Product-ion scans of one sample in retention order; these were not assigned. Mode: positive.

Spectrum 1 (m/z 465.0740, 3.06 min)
[216.027,33] | [239.098,40] | [275.047,52] | [302.111,34] | [313.064,44] | [339.046,33] | [351.176,51] | [365.302,41] | [371.167,37] | [375.167,38] | [376.139,76] | [393.232,90] | [393.253,100] | [403.057,55] | [405.258,46] | [407.132,54] | [421.115,50] | [422.105,33]

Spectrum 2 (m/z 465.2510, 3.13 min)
[51.022,7] | [140.073,8] | [159.060,6] | [261.913,7] | [266.138,5] | [275.751,5] | [311.088,6] | [332.990,7] | [354.134,6] | [365.903,8] | [386.239,10] | [392.174,6] | [393.248,100] | [393.261,34] | [394.243,9] | [405.259,13] | [421.228,6] | [465.255,20]

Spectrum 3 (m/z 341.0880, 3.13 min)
[114.098,56] | [122.064,41] | [151.037,39] | [168.067,39] | [177.108,42] | [181.011,34] | [191.079,49] | [192.147,51] | [195.122,34] | [202.997,34] | [209.075,100] | [223.068,54] | [225.082,42] | [240.083,39] | [264.197,35] | [279.249,42] | [294.073,51] | [297.226,34]

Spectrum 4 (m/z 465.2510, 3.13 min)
[140.065,12] | [210.039,15] | [225.049,10] | [239.138,8] | [313.154,16] | [320.105,11] | [335.155,8] | [392.224,8] | [393.214,12] | [393.246,100] | [394.253,12] | [405.235,16] | [405.253,73] | [405.264,21] | [418.088,8] | [419.160,11] | [421.225,9] | [465.249,13]

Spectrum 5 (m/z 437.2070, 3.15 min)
[111.056,54] | [140.070,54] | [181.079,48] | [206.086,57] | [210.079,30] | [235.106,27] | [245.139,31] | [249.111,52] | [280.161,47] | [292.178,69] | [293.147,36] | [293.166,100] | [298.069,25] | [356.136,27] | [359.072,27] | [391.213,51] | [406.656,32] | [437.211,65]

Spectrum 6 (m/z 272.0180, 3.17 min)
[101.060,7] | [112.116,16] | [118.926,10] | [137.968,11] | [145.981,7] | [157.095,7] | [158.074,10] | [168.057,8] | [183.079,8] | [186.062,7] | [201.035,14] | [201.044,12] | [202.049,20] | [212.081,7] | [226.046,100] | [227.042,15] | [255.060,18] | [257.088,11]

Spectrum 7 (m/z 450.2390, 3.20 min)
[191.066,39] | [218.074,26] | [222.116,30] | [250.167,37] | [281.173,40] | [285.146,28] | [304.141,24] | [306.189,29] | [332.178,50] | [337.111,24] | [344.989,32] | [391.112,28] | [391.178,33] | [393.242,100] | [393.264,50] | [405.255,64] | [412.175,26] | [433.171,41]

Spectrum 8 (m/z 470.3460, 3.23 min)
[130.055,38] | [166.073,35] | [168.150,61] | [172.125,36] | [194.107,46] | [199.052,46] | [209.165,48] | [226.195,37] | [227.178,44] | [228.984,41] | [282.101,100] | [328.198,51] | [339.233,35] | [357.286,82] | [360.101,55] | [378.137,91] | [381.262,34] | [453.343,51]

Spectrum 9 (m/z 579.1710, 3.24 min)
[180.081,74] | [222.047,74] | [251.148,47] | [269.163,96] | [292.084,47] | [297.117,72] | [308.109,64] | [346.178,55] | [441.135,100] | [462.194,70] | [479.156,51] | [487.270,49] | [491.282,62] | [495.035,47] | [509.971,47] | [512.158,49] | [515.051,51] | [561.131,49]

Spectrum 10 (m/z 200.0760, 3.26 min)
[55.936,5] | [72.936,2] | [89.941,11] | [96.962,8] | [113.017,2] | [113.971,3] | [116.055,2] | [117.936,7] | [117.944,3] | [142.064,2] | [142.087,3] | [154.063,7] | [156.079,4] | [157.089,100] | [158.092,14] | [158.100,21] | [158.112,3] | [186.039,3]

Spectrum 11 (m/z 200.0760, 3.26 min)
[71.932,5] | [72.938,14] | [85.043,3] | [89.944,11] | [96.939,3] | [96.963,13] | [112.110,3] | [113.968,4] | [115.062,3] | [116.933,5] | [117.937,6] | [143.076,6] | [153.060,3] | [154.074,3] | [156.085,3] | [157.090,100] | [158.088,5] | [158.096,15]

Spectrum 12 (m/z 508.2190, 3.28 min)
[84.050,58] | [108.086,44] | [109.053,44] | [114.099,61] | [159.071,63] | [167.115,61] | [241.091,50] | [279.139,76] | [284.125,68] | [284.970,53] | [356.873,100] | [360.082,50] | [366.139,52] | [394.162,68] | [398.939,58] | [412.248,79] | [464.235,53] | [490.248,71]

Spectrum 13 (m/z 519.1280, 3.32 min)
[103.064,9] | [140.077,10] | [142.165,9] | [167.067,6] | [173.080,10] | [189.123,7] | [204.157,21] | [221.086,14] | [265.094,11] | [269.937,6] | [287.113,10] | [345.093,7] | [387.107,100] | [387.119,37] | [388.105,21] | [405.179,9] | [435.748,10] | [461.151,8]

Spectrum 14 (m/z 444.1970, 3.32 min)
[86.099,9] | [156.139,9] | [168.070,8] | [183.062,100] | [183.071,100] | [223.069,11] | [257.067,8] | [292.090,9] | [299.059,8] | [313.996,9] | [326.091,9] | [328.081,8] | [345.117,16] | [365.194,18] | [372.070,8] | [380.136,8] | [389.065,9] | [408.178,14]

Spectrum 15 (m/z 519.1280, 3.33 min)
[155.057,6] | [179.121,7] | [199.026,5] | [201.096,8] | [221.075,9] | [226.114,5] | [235.112,4] | [291.223,8] | [317.092,7] | [344.138,6] | [347.137,8] | [358.150,10] | [387.105,100] | [388.122,6] | [461.151,7] | [476.191,5] | [510.209,5] | [510.738,7]

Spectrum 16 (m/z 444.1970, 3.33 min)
[130.073,9] | [163.987,9] | [183.066,100] | [183.076,27] | [184.069,10] | [200.091,9] | [216.058,8] | [252.108,20] | [254.173,7] | [306.152,9] | [312.136,9] | [323.973,7] | [327.023,7] | [345.120,9] | [357.021,9] | [361.112,9] | [367.215,11] | [427.252,9]

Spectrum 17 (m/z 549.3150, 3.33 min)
[176.073,71] | [246.070,46] | [278.993,46] | [280.166,54] | [293.192,67] | [316.153,58] | [341.077,100] | [369.152,60] | [393.246,65] | [393.408,81] | [394.257,56] | [405.017,52] | [405.243,48] | [415.466,94] | [421.217,62] | [466.169,75] | [491.177,65] | [531.231,71]

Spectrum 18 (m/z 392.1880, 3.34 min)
[97.030,55] | [117.077,54] | [120.083,100] | [134.069,81] | [137.079,51] | [144.098,83] | [185.052,62] | [216.068,65] | [222.108,51] | [230.140,67] | [230.992,54] | [248.970,62] | [261.181,71] | [266.026,58] | [301.070,72] | [310.967,55] | [321.154,55] | [333.135,59]

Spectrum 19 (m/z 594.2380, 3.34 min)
[117.078,9] | [213.102,12] | [221.085,65] | [247.110,9] | [301.114,12] | [309.113,11] | [372.114,13] | [376.242,13] | [401.141,26] | [451.212,8] | [467.227,9] | [479.166,8] | [482.514,11] | [512.945,10] | [533.073,13] | [535.183,100] | [536.108,9] | [580.335,10]

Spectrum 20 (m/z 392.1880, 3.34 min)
[70.065,60] | [143.122,55] | [211.142,42] | [215.084,48] | [219.088,69] | [221.958,48] | [221.969,44] | [232.040,100] | [234.844,41] | [266.044,67] | [272.202,42] | [301.104,56] | [310.967,60] | [325.036,41] | [335.121,47] | [357.038,49] | [357.237,47] | [374.208,40]

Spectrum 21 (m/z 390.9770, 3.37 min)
[72.084,45] | [112.052,75] | [116.069,69] | [129.102,49] | [136.077,100] | [150.984,49] | [185.138,53] | [202.987,96] | [259.114,49] | [260.129,64] | [266.098,78] | [270.044,53] | [280.170,47] | [298.173,49] | [299.114,56] | [305.158,53] | [319.133,64] | [348.167,56]

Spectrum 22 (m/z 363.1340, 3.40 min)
[305.158,100] | [306.159,8] | [324.794,3]

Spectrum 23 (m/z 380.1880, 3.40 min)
[110.075,2] | [120.079,2] | [120.084,3] | [139.088,2] | [204.110,2] | [266.186,100] | [267.123,2] | [267.191,9] | [326.203,2] | [346.076,2] | [362.205,3]

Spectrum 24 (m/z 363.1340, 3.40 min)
[177.066,2] | [178.056,2] | [282.108,2] | [305.156,100] | [305.167,32] | [306.161,5] | [306.185,4] | [345.186,3] | [363.133,3]

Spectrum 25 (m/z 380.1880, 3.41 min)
[123.049,2] | [126.061,3] | [141.093,3] | [164.041,2] | [231.107,2] | [237.060,2] | [237.117,2] | [264.208,2] | [266.184,100] | [266.200,24] | [267.183,11] | [277.996,6] | [369.169,2]

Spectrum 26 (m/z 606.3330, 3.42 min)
[86.101,59] | [152.080,50] | [192.049,54] | [194.101,70] | [245.131,100] | [253.105,50] | [273.033,85] | [327.157,48] | [403.099,54] | [405.260,72] | [436.268,74] | [440.919,54] | [457.936,52] | [512.247,87] | [525.103,57] | [534.618,96] | [543.242,72] | [565.718,50]

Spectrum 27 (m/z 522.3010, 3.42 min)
[125.044,24] | [129.077,57] | [131.096,100] | [164.041,30] | [241.097,25] | [256.102,47] | [275.071,32] | [294.114,24] | [319.102,30] | [358.034,26] | [406.245,27] | [430.168,39] | [463.211,30] | [463.290,43] | [468.212,26] | [497.866,35] | [504.221,33] | [505.294,24]

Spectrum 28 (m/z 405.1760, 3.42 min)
[86.099,7] | [91.051,4] | [119.095,4] | [161.078,9] | [197.101,4] | [217.096,4] | [242.097,4] | [243.146,34] | [243.154,100] | [244.153,11] | [287.183,4] | [318.035,5] | [331.193,4] | [333.155,4] | [360.183,4] | [388.119,6] | [389.144,5] | [405.181,4]

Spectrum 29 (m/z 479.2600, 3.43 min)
[73.081,36] | [108.059,47] | [120.087,29] | [127.069,37] | [130.128,26] | [148.064,38] | [193.048,57] | [223.096,26] | [224.095,26] | [249.116,26] | [255.922,32] | [343.130,30] | [373.046,33] | [375.016,33] | [415.167,47] | [445.216,100] | [462.175,30] | [462.227,47]

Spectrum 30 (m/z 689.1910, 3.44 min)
[239.054,33] | [264.965,36] | [302.180,40] | [311.044,30] | [338.783,36] | [341.124,46] | [365.111,56] | [375.078,32] | [427.159,34] | [442.212,30] | [527.152,58] | [547.145,33] | [549.352,33] | [559.762,36] | [562.138,65] | [575.143,33] | [626.167,34] | [689.191,100]

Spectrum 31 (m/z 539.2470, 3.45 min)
[104.113,42] | [153.105,48] | [188.170,100] | [245.066,30] | [282.103,35] | [340.120,44] | [350.011,28] | [356.190,38] | [360.210,30] | [377.989,55] | [378.159,43] | [380.749,31] | [424.228,33] | [462.276,31] | [494.253,53] | [521.237,47] | [522.160,34] | [539.245,77]

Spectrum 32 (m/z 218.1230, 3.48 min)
[118.066,5] | [144.075,2] | [146.097,100] | [147.103,15] | [158.099,5] | [160.114,35] | [161.121,97] | [162.122,3] | [174.126,21] | [174.136,7] | [175.132,4] | [175.142,5] | [200.146,6] | [202.121,2] | [202.135,6] | [203.126,7] | [203.136,5]

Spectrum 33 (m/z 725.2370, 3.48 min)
[140.038,6] | [335.088,4] | [358.008,4] | [359.111,5] | [463.136,4] | [471.152,3] | [471.710,4] | [477.147,4] | [481.088,4] | [522.416,5] | [546.276,4] | [583.440,5] | [584.757,5] | [625.065,3] | [651.018,3] | [659.273,6] | [700.237,11] | [725.247,100]

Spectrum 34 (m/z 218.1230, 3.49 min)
[118.929,8] | [131.079,9] | [132.082,11] | [145.087,9] | [146.097,100] | [147.105,19] | [158.096,12] | [160.113,70] | [161.119,84] | [162.123,16] | [174.129,20] | [174.138,13] | [175.138,7] | [175.148,11] | [184.112,13] | [200.147,17] | [202.122,36] | [203.128,9]

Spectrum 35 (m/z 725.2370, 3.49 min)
[116.095,42] | [193.092,62] | [219.152,22] | [335.137,27] | [353.120,27] | [396.083,34] | [415.202,24] | [447.152,23] | [461.157,26] | [465.956,30] | [516.027,100] | [520.276,24] | [540.138,24] | [566.041,24] | [585.116,29] | [615.320,30] | [619.978,41] | [718.238,38]

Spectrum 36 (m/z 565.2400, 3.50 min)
[177.101,5] | [186.090,11] | [187.107,10] | [230.080,6] | [265.153,5] | [284.090,9] | [288.124,5] | [301.115,100] | [301.133,29] | [302.126,8] | [336.149,5] | [338.191,10] | [355.167,15] | [372.187,20] | [372.202,6] | [400.178,6] | [488.239,6] | [548.105,6]

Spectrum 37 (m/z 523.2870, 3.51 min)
[120.080,32] | [130.058,50] | [187.058,100] | [221.168,26] | [253.181,30] | [292.157,51] | [325.165,34] | [336.203,32] | [359.141,27] | [368.013,26] | [375.077,51] | [398.116,29] | [409.304,32] | [433.022,51] | [441.692,26] | [455.237,44] | [474.078,31] | [477.057,27]

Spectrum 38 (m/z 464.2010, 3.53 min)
[86.096,5] | [87.047,3] | [140.068,4] | [195.067,100] | [220.020,8] | [229.133,5] | [250.069,4] | [319.661,4] | [330.184,4] | [331.180,4] | [349.190,5] | [391.217,8] | [402.231,5] | [404.192,6] | [416.184,4] | [429.013,4] | [429.240,4] | [447.307,8]

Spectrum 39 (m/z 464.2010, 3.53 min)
[84.051,4] | [96.071,3] | [102.059,7] | [147.077,3] | [195.066,100] | [216.109,5] | [225.105,4] | [237.101,4] | [244.115,4] | [253.117,4] | [283.028,3] | [317.184,3] | [350.186,3] | [364.170,4] | [374.095,6] | [434.167,3] | [437.203,3] | [447.137,4]

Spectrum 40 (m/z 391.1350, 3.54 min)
[72.082,37] | [100.116,44] | [184.004,66] | [185.052,37] | [189.044,38] | [214.149,82] | [242.052,55] | [246.987,38] | [247.092,41] | [247.264,93] | [265.789,39] | [271.140,100] | [273.094,38] | [304.181,37] | [314.033,52] | [335.107,37] | [356.216,39] | [374.214,52]

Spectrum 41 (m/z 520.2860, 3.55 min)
[169.140,61] | [197.045,76] | [218.088,48] | [224.165,69] | [281.152,46] | [299.088,48] | [323.140,46] | [332.198,63] | [358.073,50] | [361.015,72] | [365.145,69] | [389.138,83] | [394.240,70] | [413.120,46] | [433.157,59] | [443.215,50] | [485.171,52] | [520.290,100]

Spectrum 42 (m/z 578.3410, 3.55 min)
[110.067,31] | [195.120,32] | [222.087,30] | [232.094,32] | [243.055,31] | [264.141,29] | [282.148,39] | [288.156,32] | [310.121,32] | [356.224,34] | [432.162,32] | [443.227,55] | [446.141,35] | [449.266,44] | [463.182,32] | [494.115,39] | [497.263,100] | [506.327,59]

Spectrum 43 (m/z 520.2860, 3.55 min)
[223.046,38] | [257.126,53] | [281.149,64] | [296.097,33] | [311.175,31] | [353.104,41] | [358.200,32] | [376.183,40] | [378.771,100] | [381.129,33] | [393.248,39] | [394.244,33] | [399.148,34] | [404.218,38] | [433.157,32] | [443.145,31] | [444.200,44] | [471.163,38]

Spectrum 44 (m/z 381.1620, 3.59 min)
[130.053,39] | [136.027,37] | [154.962,61] | [195.054,36] | [222.101,37] | [225.135,39] | [252.016,51] | [256.143,54] | [259.050,51] | [259.100,55] | [270.098,37] | [283.137,40] | [301.147,49] | [308.193,36] | [335.034,55] | [336.149,43] | [364.191,37] | [375.138,100]

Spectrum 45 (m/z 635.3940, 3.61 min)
[83.083,50] | [195.107,41] | [317.054,65] | [326.078,38] | [372.146,36] | [392.219,51] | [422.067,58] | [433.196,58] | [445.239,74] | [458.942,51] | [463.303,38] | [492.205,35] | [502.149,36] | [508.095,100] | [536.341,36] | [584.086,39] | [592.310,36] | [619.114,38]

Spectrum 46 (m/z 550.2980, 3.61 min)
[185.059,36] | [199.057,64] | [222.154,48] | [224.006,39] | [235.157,41] | [251.091,80] | [267.096,36] | [279.144,35] | [294.172,88] | [303.050,42] | [348.134,39] | [355.163,33] | [393.251,35] | [405.236,100] | [470.225,36] | [478.134,36] | [506.373,49] | [533.303,38]

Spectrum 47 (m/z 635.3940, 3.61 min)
[72.062,28] | [132.072,25] | [243.135,23] | [265.133,34] | [367.025,37] | [428.224,28] | [471.200,26] | [474.191,52] | [479.820,38] | [557.175,53] | [559.149,27] | [560.263,32] | [576.149,26] | [590.074,29] | [593.234,38] | [617.211,100] | [617.281,25] | [618.388,23]

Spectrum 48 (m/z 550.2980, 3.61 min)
[110.072,69] | [157.133,49] | [194.118,46] | [210.097,41] | [220.114,59] | [251.085,44] | [306.160,41] | [313.033,80] | [377.942,53] | [381.092,41] | [394.235,46] | [419.245,46] | [451.225,61] | [487.215,95] | [490.250,41] | [494.231,71] | [506.212,100] | [509.256,47]

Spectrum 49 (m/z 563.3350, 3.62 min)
[221.072,35] | [257.927,35] | [273.121,28] | [284.149,47] | [304.105,31] | [345.863,28] | [350.170,31] | [353.050,36] | [378.103,36] | [440.295,29] | [483.225,31] | [485.823,36] | [506.327,68] | [518.323,46] | [519.088,31] | [536.101,29] | [536.358,29] | [539.912,100]

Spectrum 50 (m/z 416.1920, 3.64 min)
[86.098,7] | [108.084,5] | [111.052,6] | [120.089,8] | [172.027,5] | [200.117,6] | [202.139,5] | [203.134,5] | [218.974,5] | [286.085,7] | [296.145,5] | [334.865,6] | [354.227,5] | [355.162,13] | [383.204,5] | [397.307,5] | [400.190,6] | [416.193,100]

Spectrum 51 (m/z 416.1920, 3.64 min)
[70.062,7] | [96.050,10] | [103.040,22] | [104.110,9] | [114.091,11] | [129.026,10] | [136.084,14] | [150.090,9] | [196.070,7] | [201.125,12] | [202.129,10] | [203.136,7] | [216.124,8] | [257.059,12] | [263.115,11] | [349.201,7] | [371.127,8] | [416.191,100]

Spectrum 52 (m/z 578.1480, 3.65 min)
[105.055,22] | [199.100,28] | [243.135,65] | [299.140,23] | [384.194,22] | [385.294,42] | [405.257,28] | [413.835,45] | [421.209,25] | [421.256,21] | [468.195,25] | [492.194,21] | [506.317,42] | [506.338,100] | [513.004,23] | [518.337,25] | [564.212,35] | [566.184,23]

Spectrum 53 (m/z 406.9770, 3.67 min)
[136.022,20] | [139.117,11] | [166.028,22] | [166.039,15] | [183.041,10] | [198.002,12] | [198.961,17] | [230.980,46] | [248.126,13] | [278.999,21] | [279.012,100] | [280.003,8] | [285.073,12] | [289.109,8] | [308.199,8] | [310.172,13] | [349.183,10] | [367.153,8]

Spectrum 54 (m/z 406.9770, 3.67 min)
[104.046,10] | [104.051,8] | [136.024,9] | [166.028,49] | [166.043,12] | [167.034,7] | [198.001,19] | [198.008,6] | [199.007,10] | [217.107,7] | [230.981,40] | [231.993,7] | [279.008,100] | [279.019,35] | [280.010,10] | [343.004,9] | [344.003,9] | [390.169,10]

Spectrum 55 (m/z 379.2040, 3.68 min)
[82.070,57] | [163.122,25] | [179.075,56] | [181.134,27] | [204.027,22] | [212.058,22] | [223.141,75] | [223.152,23] | [235.139,100] | [235.150,47] | [236.156,57] | [280.119,31] | [306.124,28] | [309.028,28] | [317.132,53] | [334.222,22] | [344.142,27] | [362.252,41]

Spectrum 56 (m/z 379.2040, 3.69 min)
[115.008,14] | [128.067,16] | [147.042,12] | [156.097,11] | [166.054,15] | [175.059,10] | [179.082,55] | [183.067,11] | [206.065,29] | [213.087,10] | [223.143,100] | [235.083,11] | [235.140,64] | [235.153,48] | [236.143,21] | [250.122,13] | [257.029,12] | [293.070,11]

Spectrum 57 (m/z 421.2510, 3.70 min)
[97.029,50] | [130.041,47] | [150.066,57] | [174.025,47] | [192.114,65] | [199.082,45] | [219.121,70] | [221.098,88] | [279.075,62] | [296.087,55] | [310.116,43] | [311.214,47] | [334.134,55] | [345.017,57] | [357.655,75] | [363.067,60] | [377.358,43] | [404.247,100]

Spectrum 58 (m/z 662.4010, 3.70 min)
[137.102,27] | [156.074,26] | [214.070,34] | [305.165,31] | [341.102,39] | [365.047,31] | [411.060,30] | [474.200,32] | [477.178,28] | [510.089,33] | [511.343,31] | [514.800,27] | [518.326,28] | [557.738,36] | [561.230,53] | [591.229,39] | [633.663,37] | [662.397,100]

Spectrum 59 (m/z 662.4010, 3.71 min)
[286.144,47] | [342.168,60] | [349.142,47] | [384.168,56] | [393.250,58] | [445.084,100] | [462.013,49] | [464.194,49] | [469.251,58] | [473.800,84] | [500.325,51] | [500.381,65] | [562.585,49] | [579.171,93] | [588.225,65] | [601.185,77] | [602.296,56] | [633.338,67]

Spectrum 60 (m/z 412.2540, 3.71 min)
[83.060,36] | [129.075,49] | [130.050,64] | [141.104,36] | [147.068,29] | [147.078,100] | [151.105,53] | [184.129,57] | [208.141,31] | [221.841,54] | [250.134,46] | [251.103,33] | [266.215,96] | [267.164,40] | [277.147,36] | [295.112,39] | [330.206,50] | [335.007,34]

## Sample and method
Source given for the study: cover crops
Preparation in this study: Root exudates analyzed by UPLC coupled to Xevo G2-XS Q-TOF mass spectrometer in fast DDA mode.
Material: root exudate
Study: CoverCrop RootExudates LCMS/MS DDA
MassIVE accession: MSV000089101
